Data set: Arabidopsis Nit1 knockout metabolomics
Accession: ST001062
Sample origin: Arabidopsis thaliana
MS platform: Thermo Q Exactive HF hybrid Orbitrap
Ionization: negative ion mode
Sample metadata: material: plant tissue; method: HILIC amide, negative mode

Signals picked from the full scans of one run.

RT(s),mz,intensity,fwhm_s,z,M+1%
437,259.049,1.9e6,3,1,8
437,155.009,1.4e6,3,1,6
437,209.009,1.1e6,3,1,10
437,111.019,8.6e5,3,1,4
437,101.023,7.3e5,2,-,-
438,133.050,3.1e6,4,-,-
438,160.061,2.3e6,2,1,6
438,91.002,1.7e6,23,-,-
438,148.043,1.2e6,2,-,-
438,328.107,9.6e5,3,1,15
438,340.125,3.7e5,3,-,-
438,239.020,2.7e5,2,-,-
439,100.932,9.1e5,12,-,-
439,99.008,5.2e5,4,-,-
439,255.072,4.7e5,13,1,8
439,145.949,4.5e5,4,-,-
439,158.045,4.2e5,27,1,8
439,87.008,3.5e5,4,-,-
439,131.034,2.7e5,5,-,-
440,299.085,5.5e5,2,-,-
440,236.089,3.5e5,2,-,-
441,385.114,6.5e5,2,1,18
442,269.088,2.5e5,12,-,-
442,75.007,2.8e5,10,-,-
443,101.023,1.0e6,6,-,-
443,131.034,4.1e5,4,-,-
443,157.061,3.4e5,3,-,-
444,91.002,1.7e6,5,-,-
444,71.013,1.7e6,7,-,-
444,225.061,1.4e6,12,1,8
444,161.045,1.4e6,12,-,-
444,85.028,4.3e5,8,-,-
444,87.008,4.1e5,8,-,-
444,233.030,3.7e5,2,-,-
444,61.996,3.0e5,3,-,-
444,147.065,3.0e5,21,-,-
444,61.978,2.5e5,5,-,-
445,113.023,1.7e6,11,1,5
445,119.034,1.2e6,8,1,5
445,143.034,9.5e5,12,1,7
445,101.023,9.3e5,8,-,-
445,145.949,3.2e5,9,-,-
445,99.008,4.5e5,2,-,-
447,258.995,2.5e5,3,-,-
447,315.073,1.8e6,3,1,14
447,149.045,4.0e5,12,1,4
447,172.061,2.7e5,2,-,-
447,102.956,2.3e5,14,-,-
448,129.975,1.2e6,12,-,-
448,119.034,1.1e6,5,-,-
448,119.946,2.7e5,14,-,-
448,180.972,2.5e5,10,-,-
448,283.079,1.4e6,16,-,-
448,193.053,9.7e5,6,1,8
448,162.939,5.2e5,2,-,-
448,373.118,3.8e5,4,1,14
448,256.059,2.9e5,27,-,-
448,248.960,2.6e5,7,-,-
449,91.002,1.7e6,13,-,-
449,313.114,1.2e6,4,1,11
449,330.104,4.4e5,3,1,13
449,111.008,3.0e5,16,-,-
449,358.100,5.8e5,3,-,-
449,367.064,2.3e5,2,-,-
449,341.109,2.1e5,3,-,-
450,129.018,1.3e6,9,-,-
450,299.077,1.1e6,3,1,14
450,208.985,4.6e5,22,-,-
450,85.028,3.1e5,4,-,-
450,236.005,1.8e6,7,1,8
451,100.932,1.0e6,6,-,-
451,144.922,3.2e5,24,-,-
451,133.013,2.3e5,2,-,-
451,231.932,3.2e5,2,-,-
451,116.927,2.3e5,11,-,-
452,226.996,2.9e6,4,1,7
452,175.060,6.7e5,3,1,7
452,518.045,5.7e5,3,1,16
452,223.024,5.6e5,2,1,9
452,362.073,4.0e5,2,1,13
452,197.009,3.6e5,2,-,-
452,207.029,3.5e5,11,-,-
452,534.019,3.3e5,3,-,-
452,535.037,2.8e5,3,1,15
452,115.920,2.3e5,17,-,-
452,218.030,2.3e5,4,-,-
452,128.958,7.1e5,2,-,-
452,363.116,7.1e5,2,-,-
452,249.062,3.4e5,13,-,-
452,346.126,2.2e5,2,-,-
453,272.063,1.8e6,3,1,8
453,245.043,3.8e5,3,1,13
453,359.099,3.1e5,2,-,-
454,122.024,6.4e5,1,1,9
454,260.003,5.0e5,2,-,-
454,351.057,2.7e5,2,-,-
454,133.050,1.6e6,5,-,-
454,320.063,2.5e5,3,-,-
455,87.007,2.2e6,3,-,-
455,174.016,1.3e6,4,-,-
455,122.024,1.0e6,3,1,5
455,203.019,9.7e5,4,1,7
455,237.025,3.3e5,3,-,-
455,338.110,3.2e5,2,-,-
455,422.026,3.8e6,7,-,-
455,209.066,2.5e6,3,1,7
455,99.008,2.0e6,4,1,4
455,219.014,1.5e6,4,1,7
455,143.034,1.5e6,2,1,9
455,111.008,9.4e5,2,-,-
455,309.113,8.1e5,4,-,-
455,272.961,4.2e5,4,-,-
455,231.049,3.7e5,4,-,-
455,190.035,3.1e5,3,-,-
455,83.013,2.8e5,4,-,-
455,255.072,2.3e5,3,-,-
455,408.935,2.2e5,2,-,-
455,343.125,2.4e6,3,1,12
455,161.045,2.4e6,4,1,6
455,181.071,2.0e6,3,1,8
455,297.119,1.6e6,3,1,10
455,248.961,1.3e6,3,-,-
455,243.012,1.2e6,4,1,11
455,316.948,9.1e5,2,-,-
455,131.034,7.8e5,4,-,-
455,85.028,7.8e5,4,-,-
455,572.017,5.7e5,4,1,20
455,490.013,5.1e5,3,-,-
455,196.022,5.0e5,3,-,-
455,384.080,4.6e5,2,-,-
455,384.936,4.0e5,3,-,-
455,332.982,3.4e5,4,-,-
455,296.136,3.2e5,2,-,-
455,452.923,3.2e5,3,-,-
455,340.948,3.1e5,3,-,-
455,177.040,2.7e5,3,-,-
455,238.070,2.6e5,4,-,-
455,217.033,2.6e5,3,-,-
455,227.077,2.4e5,3,-,-
455,95.013,2.3e5,4,-,-
456,71.013,3.2e6,1,-,-
456,180.972,9.1e5,3,-,-
456,207.050,6.1e5,4,-,-
456,391.123,3.4e5,3,-,-
456,311.000,2.2e5,4,-,-
456,336.076,2.2e5,2,-,-
456,223.028,4.9e5,5,-,-
456,250.978,3.8e5,4,-,-
457,308.099,1.9e6,2,1,11
457,146.045,1.0e6,5,-,-
457,326.109,6.4e5,3,-,-
457,116.071,5.6e5,7,-,-
457,424.021,5.0e5,6,-,-
457,193.035,4.9e5,6,-,-
457,313.130,4.0e5,1,-,-
457,109.010,3.7e5,6,-,-
457,160.061,2.8e5,7,-,-
457,87.007,3.8e6,3,1,3
457,174.388,3.7e5,3,-,-
457,175.661,3.5e5,2,-,-
457,320.063,3.0e5,1,-,-
457,302.052,2.9e5,1,-,-
457,193.071,2.4e5,3,-,-
458,101.023,3.9e6,3,-,-
458,182.990,2.7e6,6,1,7
458,325.057,2.6e6,3,1,16
458,116.006,2.2e6,2,-,-
458,188.056,1.7e6,3,-,-
458,295.067,1.6e6,3,-,-
458,357.083,1.4e6,3,1,16
458,239.039,1.3e6,3,-,-
458,216.051,8.9e5,3,-,-
458,209.045,8.8e5,3,-,-
458,325.078,8.3e5,4,-,-
458,361.067,7.5e5,4,-,-
458,383.099,6.4e5,3,-,-
458,423.029,5.7e5,6,-,-
458,339.094,5.2e5,3,-,-
458,307.031,3.9e5,2,-,-
458,177.886,3.5e5,3,-,-
458,373.078,3.4e5,3,-,-
458,241.072,2.9e5,2,-,-
458,289.093,2.7e5,2,-,-
458,206.082,2.5e5,6,-,-
458,339.072,2.2e5,3,-,-
458,175.664,2.9e5,3,-,-
459,85.028,2.5e6,2,-,-
459,111.008,2.4e6,3,1,3
459,147.029,2.2e6,18,-,-
459,244.046,4.4e5,3,-,-
459,105.018,3.6e6,3,1,3
459,172.024,1.8e6,3,-,-
459,414.068,1.3e6,3,-,-
459,355.089,1.1e6,3,-,-
459,392.120,1.1e6,3,1,12
459,142.050,9.9e5,3,-,-
459,167.020,9.2e5,4,-,-
459,189.076,8.8e5,3,-,-
459,499.167,8.7e5,3,-,-
459,158.082,8.0e5,3,-,-
459,501.089,7.0e5,3,-,-
459,117.007,5.8e5,3,-,-
459,313.018,4.6e5,3,-,-
459,174.040,4.2e5,3,-,-
459,321.046,3.8e5,2,-,-
459,216.087,3.4e5,2,-,-
459,219.051,3.0e5,3,-,-
459,130.086,2.7e5,3,-,-
459,103.039,2.4e5,3,-,-
459,174.983,1.7e6,5,-,-
459,252.996,7.9e5,3,-,-
459,367.052,4.7e5,4,-,-
459,723.143,4.2e5,2,-,-
459,323.041,2.9e5,2,-,-
459,114.055,2.7e5,6,-,-
459,160.024,2.3e5,3,-,-
460,85.028,2.6e6,2,-,-
460,185.021,5.0e5,3,-,-
460,260.003,3.1e5,3,-,-
461,167.017,3.2e5,2,-,-
461,97.011,2.4e6,2,-,-
461,191.056,1.5e6,7,-,-
461,242.052,9.3e5,2,-,-
461,360.115,4.4e5,2,-,-
461,244.029,4.2e5,2,-,-
462,302.073,3.4e6,2,1,8
462,146.965,3.0e6,2,-,-
462,209.066,2.6e6,3,1,8
462,129.990,2.2e6,2,-,-
462,316.089,9.8e5,2,-,-
462,218.049,8.6e5,2,-,-
462,299.099,7.8e5,2,-,-
462,315.094,7.4e5,2,-,-
462,236.005,6.7e5,2,-,-
462,359.120,6.1e5,2,-,-
462,174.022,6.1e5,2,-,-
462,226.996,5.4e5,2,-,-
462,100.932,4.1e5,4,-,-
462,132.996,3.9e5,2,-,-
462,232.065,3.8e5,1,-,-
462,275.054,3.3e5,2,-,-
462,253.093,3.0e5,2,-,-
462,132.867,2.9e5,3,-,-
462,248.060,2.8e5,2,-,-
462,255.072,2.4e5,2,-,-
462,260.060,2.4e5,2,-,-
462,96.010,2.2e5,2,-,-
462,131.988,2.2e5,2,-,-
462,105.018,2.4e6,3,-,-
462,191.035,3.2e5,2,-,-
463,139.021,3.9e5,3,-,-
463,202.018,2.3e6,2,1,4
463,133.040,8.4e5,6,-,-
463,273.044,4.1e5,2,-,-
464,133.007,6.6e5,4,-,-
464,309.047,3.3e5,5,1,15
464,500.142,2.2e5,2,1,33
465,309.119,7.1e5,5,1,11
465,154.998,5.7e5,3,1,3
465,215.019,4.4e5,4,-,-
465,132.066,3.3e5,4,-,-
465,277.020,2.8e5,4,-,-
465,259.010,2.8e5,3,-,-
465,103.002,5.9e5,4,-,-
465,260.024,4.2e5,2,-,-
465,133.041,8.7e5,10,-,-
465,133.007,7.7e5,10,-,-
465,132.029,2.3e5,3,-,-
466,289.018,1.3e6,13,1,10
466,175.035,4.3e5,3,-,-
466,217.992,2.2e6,19,1,6
467,119.034,9.8e5,3,-,-
467,159.040,3.7e5,3,-,-
468,130.050,1.5e6,2,1,7
468,88.039,3.0e5,3,-,-
468,161.045,1.3e6,6,1,7
468,205.035,5.3e5,6,1,5
468,519.082,2.9e5,3,1,21
469,119.034,8.4e5,7,1,3
469,91.002,1.9e6,6,-,-
469,225.017,3.4e5,2,-,-
469,261.073,2.7e5,2,-,-
470,314.088,4.4e5,3,1,12
470,162.022,3.1e5,3,-,-
470,270.099,2.6e5,2,1,20
470,435.135,8.9e5,2,1,23
472,225.004,2.5e6,6,1,10
472,133.049,2.7e5,6,-,-
472,191.056,1.4e6,5,1,9
472,101.023,4.7e5,6,-,-
472,174.040,4.4e5,3,-,-
472,331.948,2.3e5,14,-,-
472,269.070,2.3e5,7,1,9
472,173.008,1.2e6,3,1,5
472,132.984,7.2e5,2,-,-
472,353.099,4.7e5,2,1,15
472,594.169,4.2e5,3,1,24
472,506.152,3.3e5,3,1,26
472,523.142,3.2e5,3,-,-
474,337.078,5.8e5,2,-,-
474,245.114,2.8e5,2,-,-
476,91.002,2.0e6,10,1,4
477,340.052,2.8e6,3,1,9
477,411.078,3.1e5,2,-,-
477,487.131,2.2e5,2,-,-
478,146.965,2.5e6,5,-,-
478,130.050,1.7e6,1,1,10
478,252.055,3.2e5,2,-,-
478,103.003,2.5e5,4,-,-
478,179.055,2.9e6,4,1,9
478,71.012,2.5e6,3,-,-
478,89.023,2.4e6,3,1,2
478,163.060,2.1e6,3,1,6
478,207.051,1.4e6,4,1,6
478,72.992,1.1e6,4,-,-
478,91.058,1.1e6,3,-,-
478,112.984,1.0e6,5,-,-
478,111.019,8.0e5,2,-,-
478,163.024,5.9e5,5,-,-
478,179.001,5.8e5,5,-,-
478,175.060,5.7e5,4,-,-
478,254.015,4.1e5,4,-,-
478,277.055,3.9e5,6,-,-
478,419.141,3.8e5,4,1,11
478,131.158,3.7e5,2,-,-
478,325.057,3.5e5,4,1,18
478,249.062,3.0e5,4,-,-
478,308.992,2.9e5,5,-,-
478,85.028,2.9e5,2,-,-
478,117.018,2.7e5,5,-,-
478,129.975,2.6e5,4,-,-
478,345.104,2.4e5,2,-,-
478,229.937,2.2e5,3,-,-
478,144.029,2.2e5,5,-,-
479,287.052,2.3e6,2,1,12
479,294.045,1.0e6,6,-,-
479,211.001,3.0e5,3,-,-
479,373.099,2.3e5,6,-,-
479,215.115,2.3e5,2,-,-
480,679.171,4.0e5,3,2,85
480,220.007,2.2e5,7,-,-
480,365.070,3.9e5,5,-,-
482,88.039,9.3e5,5,-,-
482,91.002,1.9e6,6,-,-
482,346.099,1.5e6,3,1,11
482,159.077,4.5e5,3,-,-
482,493.178,4.4e5,4,1,21
482,555.107,2.5e5,3,1,10
483,329.109,1.6e6,3,1,16
483,283.104,1.3e6,3,1,11
483,523.080,7.6e5,4,1,22
484,452.054,3.3e6,3,1,14
484,435.064,2.4e6,3,1,14
484,599.133,1.4e6,4,1,28
484,389.059,6.4e5,3,1,13
484,581.086,5.7e5,4,-,-
484,425.035,5.6e5,3,1,13
484,210.007,1.5e6,3,1,6
484,132.984,6.5e5,3,-,-
484,131.034,2.3e5,3,-,-
485,302.073,3.4e6,3,1,8
485,239.077,1.8e6,2,1,9
485,449.152,1.4e6,2,1,14
485,101.023,8.8e5,9,1,6
485,275.054,5.7e5,2,-,-
485,113.023,2.8e5,3,-,-
485,405.125,2.7e5,2,-,-
485,501.052,2.1e5,2,-,-
486,551.109,2.3e5,4,1,20
487,91.002,1.9e6,4,-,-
487,195.962,2.6e5,4,-,-
488,74.023,2.7e6,2,1,2
488,146.965,2.6e6,3,-,-
488,259.091,1.9e6,3,1,9
488,89.023,1.6e6,6,1,4
488,129.018,1.1e6,7,1,7
488,173.092,1.0e6,3,-,-
488,110.984,7.8e5,4,-,-
488,186.038,6.1e5,6,-,-
488,419.141,4.6e5,4,-,-
488,358.136,2.7e5,3,-,-
488,375.115,2.4e5,7,-,-
488,75.007,2.3e5,7,-,-
488,203.028,1.1e6,5,1,4
488,204.087,9.1e5,3,-,-
488,275.065,4.6e5,3,1,27
488,119.047,2.9e5,3,-,-
488,72.992,1.4e6,4,-,-
488,72.008,5.5e5,3,-,-
488,175.060,4.5e5,5,-,-
488,192.023,3.9e5,5,-,-
488,207.014,3.7e5,3,-,-
488,325.057,3.4e5,5,-,-
488,230.043,3.2e5,3,-,-
488,258.979,2.8e5,3,-,-
489,179.055,3.3e6,6,-,-
489,208.061,2.7e6,3,-,-
489,225.004,2.0e6,6,1,11
489,223.028,1.2e6,4,-,-
489,189.003,5.5e5,3,-,-
